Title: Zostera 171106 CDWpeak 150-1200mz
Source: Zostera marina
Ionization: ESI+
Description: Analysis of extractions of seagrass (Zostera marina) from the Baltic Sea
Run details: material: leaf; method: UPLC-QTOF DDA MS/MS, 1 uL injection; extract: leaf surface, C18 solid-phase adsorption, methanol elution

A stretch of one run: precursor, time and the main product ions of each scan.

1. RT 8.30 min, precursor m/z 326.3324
215.8884(10.7)
243.8844(100.0)
244.8863(10.0)
245.8801(29.6)
285.0934(5.6)
285.1051(13.2)
285.1703(7.7)

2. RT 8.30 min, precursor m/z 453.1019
181.0226(38.3)
199.1346(36.7)
209.0535(19.4)
254.2582(25.0)
261.9687(20.4)
290.1532(23.1)
293.1765(19.4)
327.1569(28.1)
331.1850(22.9)
357.1470(81.6)
371.1579(100.0)
371.1735(91.4)
372.1683(31.1)
373.1178(29.6)
373.1590(29.6)
393.1572(20.9)
394.0464(21.4)
412.1379(21.4)
413.1778(19.9)
413.2350(33.1)
413.2646(62.0)
413.2799(36.7)
415.1038(19.9)
415.2823(26.5)
417.3320(39.8)
419.1386(24.5)
425.0889(28.1)
436.3638(19.9)

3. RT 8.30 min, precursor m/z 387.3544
296.3221(3.7)
338.3806(7.9)
350.3791(15.1)
368.3889(100.0)
369.3959(42.7)
370.3900(4.3)

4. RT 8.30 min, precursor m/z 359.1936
319.2249(100.0)
320.2299(16.0)

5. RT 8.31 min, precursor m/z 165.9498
165.0406(0.9)
165.0534(0.8)
165.0730(2.0)
165.9818(100.0)
166.0353(0.6)
166.0527(0.7)
166.0809(2.6)
166.0909(0.9)
166.1273(1.9)

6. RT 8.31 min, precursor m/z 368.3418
161.1322(16.1)
189.0305(11.7)
215.1825(12.4)
233.2344(22.1)
243.2042(11.9)
248.8344(14.3)
254.8747(13.1)
268.2534(37.6)
268.2667(100.0)
269.2675(16.9)
279.7242(11.4)
283.2581(15.3)
289.1599(17.8)
324.3217(30.9)
324.3406(24.0)
327.0855(25.5)
328.6618(16.1)
330.1469(11.9)
331.2235(24.8)
334.2864(11.9)
338.3839(18.7)
339.3849(14.1)
363.8661(12.4)

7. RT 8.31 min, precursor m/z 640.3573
208.7523(33.3)
217.1926(26.2)
222.0527(27.6)
233.0816(19.8)
245.9541(30.4)
255.2330(35.4)
267.1653(28.3)
283.2571(100.0)
283.2702(90.4)
284.2696(36.0)
293.1704(23.3)
310.3152(20.5)
311.2999(56.2)
311.3090(25.5)
341.1683(19.8)
357.1454(39.6)
359.2213(21.9)
365.3246(24.1)
411.1286(21.2)
418.9583(21.9)
433.2195(31.1)
483.3965(26.9)
488.0260(21.9)
504.3175(21.2)
526.0082(26.2)
556.0313(23.3)
559.0298(24.1)
574.5452(21.9)
599.3544(20.5)
615.0003(26.2)
621.6561(28.2)
621.6735(25.6)
622.6028(21.9)
622.6327(24.8)
623.6411(31.1)
636.7919(26.9)

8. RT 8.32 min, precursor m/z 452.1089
169.0219(11.5)
177.0223(25.0)
185.0922(15.4)
189.0207(16.3)
191.0368(44.6)
193.0291(17.4)
195.1082(11.8)
235.1978(11.5)
241.0745(10.1)
246.0992(12.3)
289.1031(9.5)
289.1505(36.0)
289.1661(22.1)
301.1438(38.1)
330.1591(10.7)
350.9130(12.9)
355.1560(20.5)
369.1041(21.3)
369.1914(17.9)
370.1044(10.1)
371.1600(100.0)
371.1798(31.0)
379.0850(13.8)
390.2290(19.4)
405.2683(12.1)
413.2615(16.3)
413.2802(14.3)
414.2582(16.5)
444.7793(12.3)
446.6854(18.0)

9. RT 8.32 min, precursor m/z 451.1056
153.0516(11.6)
163.0040(9.6)
189.0398(12.5)
191.0383(54.1)
191.0475(20.6)
192.0420(22.6)
193.0281(31.7)
210.1909(9.8)
235.0547(10.9)
240.8853(9.5)
288.1552(36.1)
289.1538(48.4)
290.1435(11.2)
313.1189(10.7)
324.2095(13.3)
325.0424(9.5)
329.1865(12.3)
354.2479(10.0)
368.1100(17.5)
369.0993(45.4)
370.1151(12.2)
371.1338(11.2)
371.1611(100.0)
371.1825(36.8)
372.1639(14.2)
377.0852(18.2)
387.2367(12.1)
407.2513(10.2)
410.1324(20.0)
413.2639(47.4)
433.2798(11.9)

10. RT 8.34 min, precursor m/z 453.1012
163.0763(18.6)
168.0361(13.0)
179.0098(14.8)
191.0459(17.6)
192.0344(13.4)
249.1261(17.6)
271.1726(14.8)
279.1144(24.7)
281.1083(14.8)
285.2397(18.3)
294.1453(18.3)
307.2263(13.4)
309.1816(16.2)
317.1748(14.8)
327.3101(14.8)
333.1573(21.8)
339.1786(14.8)
343.0778(14.4)
352.3594(13.0)
355.1598(27.4)
357.1299(13.7)
365.1152(18.0)
370.1105(15.8)
371.1667(60.9)
372.1847(15.1)
394.1796(16.9)
396.0674(13.7)
411.1268(22.2)
411.2097(22.2)
413.2595(100.0)
413.4364(19.7)
414.2543(13.4)
414.2763(15.5)
417.2685(16.6)
437.8564(22.9)
448.5416(15.1)

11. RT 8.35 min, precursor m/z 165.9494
152.0405(75.9)
155.9793(100.0)

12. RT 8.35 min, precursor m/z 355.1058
191.1100(13.8)
209.1975(9.1)
236.0404(6.9)
237.1537(7.1)
254.2429(8.5)
254.8729(100.0)
255.8708(31.1)
264.0180(10.9)
272.0535(8.3)
272.8913(19.0)
274.8822(20.0)
282.9024(6.5)
295.0999(6.7)
295.8954(8.4)
295.9095(9.8)
296.8928(8.5)
313.2202(11.3)
315.2281(9.7)
317.2097(11.1)
336.1618(8.1)
338.3818(14.2)
340.3564(17.6)
355.1049(11.9)

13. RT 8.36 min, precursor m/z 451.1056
161.1345(17.4)
163.0059(29.7)
177.0328(17.1)
189.0371(22.2)
190.0412(19.3)
191.0322(37.5)
195.1047(17.4)
211.1922(20.3)
227.0544(18.9)
232.0733(38.7)
248.2505(21.7)
263.8785(16.5)
278.1829(16.0)
288.1346(20.7)
288.1490(18.7)
289.1455(75.0)
289.1592(43.4)
299.0565(16.0)
323.1826(25.9)
335.9773(19.3)
354.1239(16.5)
355.1335(26.9)
357.3397(21.7)
368.1133(20.3)
369.0927(32.9)
369.1051(25.5)
369.3600(39.6)
371.1653(100.0)
372.1614(43.1)
372.1739(47.8)
379.2951(33.5)
413.2346(19.8)
413.2722(63.2)

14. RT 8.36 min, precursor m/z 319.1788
169.1982(26.3)
180.9708(33.9)
195.0637(25.4)
195.1681(31.3)
196.0292(27.0)
199.0934(27.9)
199.1228(46.6)
199.1351(59.3)
199.8672(54.2)
210.1074(25.4)
217.8754(29.6)
231.0908(41.5)
236.9473(37.3)
239.9012(85.5)
240.8854(30.5)
277.1136(26.3)
278.1477(28.8)
279.0833(30.4)
279.0973(100.0)
280.1920(26.3)
281.0529(52.5)
281.2437(34.7)
281.8709(50.8)
282.2853(50.0)
292.2743(26.3)
301.1757(27.9)
303.1480(64.3)
305.2222(51.6)

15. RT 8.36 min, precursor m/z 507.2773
177.1122(9.7)
193.1418(8.1)
207.0419(9.4)
219.2697(9.4)
232.0793(17.2)
243.0475(10.7)
250.2529(15.8)
263.1091(11.0)
278.2900(14.5)
315.0716(8.9)
327.2198(9.9)
346.1252(10.2)
346.1826(8.3)
367.3154(9.9)
369.0851(15.8)
383.0942(12.6)
383.1132(19.2)
384.1145(10.2)
385.1244(15.8)
385.8265(10.7)
387.1130(10.5)
395.2679(8.3)
424.1490(100.0)
425.1472(19.6)
426.1308(38.9)
426.1487(34.4)
427.1448(11.5)
427.1880(12.9)
427.2049(11.5)
428.1588(12.3)
428.2076(11.3)
429.1907(14.5)
430.2651(9.1)
439.3473(9.1)
443.1523(12.6)
474.3218(8.9)

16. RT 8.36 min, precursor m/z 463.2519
159.0583(34.8)
159.1145(36.8)
159.1208(41.1)
165.0921(35.8)
187.0589(36.8)
211.1003(61.1)
215.1448(34.8)
216.1884(62.1)
223.1682(39.0)
268.2173(71.3)
285.2218(41.1)
286.1483(68.4)
286.2252(97.8)
286.2350(66.5)
312.1637(34.8)
330.9682(39.0)
343.1903(53.7)
355.1588(49.5)
357.1476(49.5)
380.2050(32.7)
382.1693(46.3)
383.2122(50.6)
385.1639(40.0)
385.1801(41.1)
385.2956(50.6)
393.8063(82.1)
421.2032(35.8)
424.3536(34.8)
425.2202(100.0)
433.0558(35.8)
444.3765(62.1)
445.9130(51.6)
463.2568(41.1)

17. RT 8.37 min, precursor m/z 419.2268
170.9876(48.4)
220.0875(24.8)
225.0835(40.5)
245.0089(24.8)
259.1293(23.5)
277.0991(24.8)
290.1799(21.6)
292.1963(23.5)
292.2038(61.6)
294.0227(21.6)
305.1238(24.8)
317.0877(25.5)
319.2339(24.8)
336.1768(24.2)
337.2120(34.0)
339.1542(29.4)
339.1636(43.4)
340.0722(20.9)
341.1758(81.1)
341.2640(100.0)
355.1559(49.7)
363.2978(35.3)
363.3415(21.6)
375.2696(20.3)
377.3318(29.2)
378.1570(25.5)
378.3290(38.6)
379.0228(25.5)
379.2012(26.1)
381.0869(30.7)
381.2447(20.6)
387.1953(21.6)
415.2404(24.2)

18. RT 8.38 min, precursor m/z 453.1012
156.1402(13.9)
199.1352(12.2)
214.1699(25.7)
255.1958(12.6)
268.3114(13.1)
269.2477(14.7)
287.1392(20.6)
291.1445(19.8)
295.1203(15.6)
300.2659(22.3)
302.9912(11.8)
305.0155(15.2)
311.1571(19.8)
313.0431(13.1)
319.1996(20.2)
330.9448(19.4)
333.1353(36.2)
337.3067(14.7)
357.1483(18.1)
371.1559(55.2)
371.1736(100.0)
372.1650(21.9)
373.1754(19.0)
375.1370(21.0)
412.1264(15.2)
413.2725(71.6)
437.3102(36.7)

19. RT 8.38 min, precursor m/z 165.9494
164.9946(0.6)
165.0734(3.5)
165.0916(1.7)
165.1214(0.9)
165.1307(1.5)
165.9822(100.0)
166.0775(1.2)
166.0898(1.3)
166.1142(0.5)
166.1226(1.1)
166.1317(1.8)

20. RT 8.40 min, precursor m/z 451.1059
177.0218(21.0)
187.0446(20.1)
191.0383(18.7)
195.0661(18.2)
210.1793(17.7)
239.1825(21.9)
250.1836(17.3)
281.1476(28.0)
295.1381(17.3)
301.1553(26.2)
315.1570(17.7)
323.1884(30.3)
324.1855(33.6)
339.2034(22.9)
352.0211(21.0)
355.1585(23.8)
355.2200(21.9)
361.1323(16.8)
369.0955(37.5)
370.1075(38.3)
371.1524(41.1)
371.1695(100.0)
373.1632(21.5)
391.2171(17.5)
404.3222(19.6)
406.2519(17.3)
413.1708(21.9)
413.2471(20.2)
413.2670(52.1)
432.4265(34.1)

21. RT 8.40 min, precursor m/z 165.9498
165.0334(0.5)
165.0658(6.0)
165.0796(1.7)
165.1215(1.3)
165.1299(3.3)
165.9814(100.0)
166.1169(2.2)
166.1284(0.6)

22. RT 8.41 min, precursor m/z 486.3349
161.1060(16.7)
188.9543(12.4)
189.0379(20.7)
246.2176(12.9)
260.1466(10.9)
287.1770(10.5)
352.2680(16.2)
364.0954(9.8)
365.1404(12.9)
366.0942(18.6)
366.1118(59.5)
367.1063(100.0)
386.8228(20.9)
405.7452(10.2)
406.1398(9.5)
407.1369(62.4)
408.0981(12.1)
408.1152(36.2)
408.1349(41.3)
441.3139(19.8)
450.4040(15.1)
450.4198(30.1)
486.3320(36.0)

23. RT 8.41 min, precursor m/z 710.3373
170.0890(43.0)
200.1023(69.9)
221.2294(39.8)
264.2779(65.6)
271.1624(55.9)
274.1396(43.0)
279.2134(72.0)
292.3100(43.4)
310.3019(56.1)
311.2987(74.9)
311.3165(96.8)
317.1707(65.6)
326.1273(62.3)
328.3268(44.1)
337.1522(68.8)
357.3910(53.7)
359.2112(64.5)
375.1109(46.2)
391.0912(43.0)
419.2330(59.1)
448.4963(47.3)
449.2599(51.6)
464.2591(55.9)
485.2824(72.0)
485.7581(39.8)
486.7783(49.5)
493.7694(43.0)
507.2858(80.9)
551.2921(53.6)
586.0659(51.6)
614.8150(40.9)
646.8929(68.8)
651.3530(52.7)
676.6653(68.8)
692.3184(80.6)
694.7007(100.0)

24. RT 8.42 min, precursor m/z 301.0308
172.9866(50.4)
217.8850(96.7)
219.8593(57.2)
220.9426(49.1)
227.1833(84.5)
230.9267(100.0)
237.2693(64.0)
241.1908(77.7)
244.9977(53.1)
258.9152(60.0)
261.1828(61.3)
262.1859(55.9)
264.2534(54.5)
265.2146(94.0)
273.0474(47.7)
284.2065(50.4)
285.2227(50.4)
286.2134(53.5)
287.2220(53.1)

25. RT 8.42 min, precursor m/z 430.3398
311.2950(100.0)
312.2995(16.3)

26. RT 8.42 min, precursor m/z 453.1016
151.1435(13.5)
169.0470(40.6)
192.0424(10.0)
210.1908(20.6)
225.1051(9.8)
235.9157(10.0)
283.2428(10.3)
285.2345(10.0)
285.2445(15.5)
295.1642(21.1)
301.1363(18.7)
329.1433(11.3)
354.2198(11.8)
354.2517(11.6)
356.9685(10.5)
357.1414(10.5)
370.2129(11.9)
371.1715(100.0)
372.1686(34.3)
394.2508(10.0)
407.2045(10.0)
411.2051(10.3)
413.1978(18.4)
413.2582(21.0)
413.2751(38.0)
414.2644(13.2)
414.2812(13.2)
436.4168(9.8)

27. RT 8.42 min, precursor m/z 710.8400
184.0757(34.2)
200.0980(49.2)
200.1129(45.9)
214.1199(46.7)
251.1919(66.6)
262.9146(35.0)
271.1704(49.2)
278.2896(31.7)
295.1494(51.6)
310.3102(100.0)
311.3007(40.0)
331.1826(39.2)
338.3448(42.5)
353.1653(32.5)
356.1764(36.7)
397.2178(56.7)
441.2267(30.8)
449.2356(99.9)
463.2651(40.0)
471.2606(56.7)
474.3884(59.1)
485.3155(45.0)
485.7584(74.1)
498.7903(34.2)
507.1680(47.5)
612.8223(31.7)
639.3741(33.3)
658.3312(30.8)
676.6752(32.5)
677.6591(32.5)
694.6667(46.6)
694.6952(33.3)
697.4179(77.5)

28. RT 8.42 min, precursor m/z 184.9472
158.9884(57.5)
165.0906(50.0)
172.1079(100.0)
173.0820(65.0)

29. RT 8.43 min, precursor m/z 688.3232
170.0966(55.3)
221.1319(37.5)
222.2283(29.5)
271.1558(33.0)
273.1355(33.0)
292.2075(31.2)
294.2803(57.1)
299.2528(33.0)
308.2877(42.3)
320.2037(32.1)
331.1668(29.5)
331.9648(37.5)
357.1523(100.0)
375.1989(32.1)
413.1891(35.7)
419.2259(50.0)
419.2417(66.4)
419.9826(38.4)
420.2338(67.8)
435.4659(34.8)
447.3217(33.0)
463.7507(39.3)
463.7633(84.3)
471.2655(45.5)
472.2957(56.2)
481.3415(29.5)
512.4399(30.4)
518.4161(44.6)
549.4985(59.3)
571.6602(44.6)
593.8233(29.5)
621.4180(31.2)
636.3637(32.1)
636.3870(44.6)
643.4143(47.3)
655.3427(38.4)

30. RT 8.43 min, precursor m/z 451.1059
169.0474(37.3)
175.0901(14.5)
181.0566(15.6)
191.0413(19.6)
227.0536(22.7)
249.0579(28.4)
277.0006(25.0)
285.2553(14.2)
297.1219(13.9)
301.1434(20.0)
310.8486(12.9)
312.1558(21.7)
366.3605(17.3)
368.1001(36.4)
369.1057(27.4)
371.1557(47.5)
371.1705(100.0)
372.1727(14.9)
376.9873(17.3)
390.3479(13.2)
397.8532(13.9)
409.1331(12.9)
411.4503(22.7)
413.1793(14.9)
413.2726(79.5)
417.3534(35.9)
442.1035(14.5)

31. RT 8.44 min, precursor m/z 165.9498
151.1262(72.9)
155.9686(100.0)

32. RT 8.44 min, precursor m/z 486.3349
171.0325(23.9)
173.0813(29.4)
189.0421(21.7)
190.1645(22.2)
241.1089(23.9)
251.2074(28.9)
285.2429(26.7)
341.1675(27.8)
358.2192(32.2)
360.0770(21.7)
365.1445(31.7)
366.1038(100.0)
366.1490(24.4)
367.1114(24.4)
404.1729(27.8)
407.1199(22.4)
407.1341(27.0)
408.1127(22.3)
408.1240(75.8)
414.1787(25.0)
445.1407(43.9)
447.2508(28.3)
450.4105(31.7)
451.4167(31.1)
465.2458(56.1)
468.4252(46.1)
476.9843(50.5)

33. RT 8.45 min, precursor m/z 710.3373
175.1158(52.9)
177.0918(35.3)
238.1597(37.6)
271.1682(74.1)
281.1633(32.9)
282.2850(80.0)
310.3043(43.5)
310.3178(95.5)
311.2848(100.0)
323.1486(43.5)
327.3366(37.6)
332.1766(37.6)
346.3270(57.7)
349.2495(35.3)
357.1534(36.5)
375.1978(34.1)
378.2114(49.4)
426.2904(32.9)
465.3499(77.6)
493.3224(42.3)
499.0113(42.3)
507.2607(38.8)
535.1848(58.8)
535.9673(32.9)
536.5612(36.5)
568.4545(38.8)
585.3652(37.6)
587.4318(35.3)
625.3500(34.1)
636.5053(38.8)
636.8154(38.8)
674.6509(38.8)
694.6501(42.3)
694.6827(42.3)
707.9331(57.7)

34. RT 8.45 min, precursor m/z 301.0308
156.9926(41.6)
173.0815(52.0)
175.1419(53.0)
181.1211(38.4)
212.9326(54.0)
213.1311(43.7)
216.8433(44.7)
217.8859(65.5)
218.0876(77.9)
222.8655(57.2)
229.1963(34.3)
232.1833(39.5)
240.2321(44.7)
250.0317(36.4)
250.1096(57.2)
259.0887(54.0)
267.2072(35.3)
285.2286(59.2)
285.3047(53.0)
286.2202(37.4)
286.2355(100.0)
299.2592(35.3)

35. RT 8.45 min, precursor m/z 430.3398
311.2939(100.0)
312.2999(22.2)
430.3355(3.3)

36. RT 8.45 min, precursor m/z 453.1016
163.0694(19.1)
169.0415(8.5)
175.1411(8.7)
199.1313(10.4)
217.0031(12.3)
241.2224(13.5)
243.0822(8.7)
272.1436(9.0)
284.2993(8.3)
285.2412(19.1)
301.1419(11.3)
306.9392(8.3)
308.1870(9.0)
331.1673(8.5)
356.8275(9.5)
357.1313(9.5)
368.2266(17.7)
370.1630(15.6)
371.1611(100.0)
372.1606(36.6)
374.2683(8.3)
389.3417(9.9)
409.1718(8.5)
413.1736(16.1)
413.2655(62.2)
414.2778(21.5)
417.3294(12.9)
417.3517(52.0)
418.3623(11.1)

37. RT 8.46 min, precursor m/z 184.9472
156.0771(48.7)
165.0925(61.5)
165.9982(53.8)
168.0913(100.0)
168.1043(53.8)
171.1212(61.5)
176.0504(51.3)
179.0866(51.3)

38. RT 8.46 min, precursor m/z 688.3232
181.0411(22.5)
217.0494(21.2)
226.1725(19.2)
257.0635(19.9)
271.1553(21.2)
280.2668(41.7)
283.2618(45.7)
320.1717(26.5)
337.2008(25.2)
355.1507(47.0)
362.3485(19.9)
375.1922(27.8)
387.3466(19.9)
405.2152(21.9)
418.9155(21.2)
419.2603(30.5)
425.1314(19.9)
427.2177(41.1)
434.6825(36.4)
464.1472(19.2)
479.2288(35.1)
499.2401(100.0)
549.4937(44.4)
557.2607(19.9)
639.3766(62.9)
639.8102(29.1)
644.8719(19.2)
653.2077(21.2)
671.4354(18.5)
686.5650(23.9)

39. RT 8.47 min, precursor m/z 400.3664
283.2648(35.8)
284.2681(5.2)
352.3950(5.8)
364.3872(3.2)
364.4041(4.5)
382.4044(100.0)
383.4079(25.5)

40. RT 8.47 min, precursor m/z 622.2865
177.1197(48.3)
186.0894(44.9)
227.1270(42.4)
243.1501(52.5)
291.1243(50.8)
296.1469(48.3)
325.3307(54.2)
331.1761(52.2)
340.3678(48.3)
353.1776(100.0)
375.2058(97.3)
383.1944(62.7)
385.1791(50.8)
385.6925(41.5)
397.2147(86.5)
405.2142(50.5)
413.2055(40.2)
437.2259(54.2)
562.8043(43.2)
569.8527(57.6)
570.3161(55.9)
597.8386(67.8)
